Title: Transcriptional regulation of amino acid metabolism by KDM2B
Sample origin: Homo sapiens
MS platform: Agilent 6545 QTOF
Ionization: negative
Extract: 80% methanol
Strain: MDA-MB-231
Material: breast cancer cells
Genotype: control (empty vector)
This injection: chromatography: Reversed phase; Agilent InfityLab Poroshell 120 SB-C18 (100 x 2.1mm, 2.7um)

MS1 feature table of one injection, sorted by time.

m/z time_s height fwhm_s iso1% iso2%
949.0131 85 5.6e4 4 - -
538.9622 85 5.1e4 10 - -
415.1121 85 4.3e4 3 - -
869.0475 86 3.8e5 3 26 -
891.0307 86 3.3e5 3 21 -
481.9776 86 2.7e5 10 - -
539.9936 86 1.8e5 5 - -
605.0106 86 1.1e5 3 - -
102.0182 86 1.0e5 6 - -
764.0520 86 9.4e4 3 - -
510.0036 86 9.2e4 5 - -
504.9432 86 8.0e4 15 - -
345.1418 86 7.0e4 4 - -
265.0372 86 4.8e4 4 - -
230.9908 87 3.8e5 4 - -
772.0402 87 3.0e5 2 - -
683.9728 87 2.8e5 3 14 -
521.9587 87 2.5e5 7 - -
445.0209 87 2.2e5 3 - -
501.9729 87 1.8e5 6 41 -
701.9829 87 1.6e5 4 - -
368.9577 87 1.6e5 3 - -
620.0012 87 1.6e5 3 - -
276.0247 87 1.5e5 5 - -
762.0773 87 1.5e5 3 - -
705.9552 87 1.4e5 3 - -
595.9576 87 1.3e5 10 - -
852.0091 87 1.2e5 5 - -
830.0251 87 1.1e5 5 - -
579.9152 87 1.1e5 6 - -
784.0626 87 1.1e5 3 - -
346.1258 87 1.0e5 3 - -
364.9490 87 8.7e4 3 - -
794.0214 87 8.7e4 2 - -
362.9473 87 8.6e4 3 - -
970.9913 87 8.2e4 4 - -
198.0235 87 5.2e4 3 - -
800.0264 87 4.9e4 3 - -
100.0025 87 4.3e4 5 - -
492.9643 87 4.2e4 10 - -
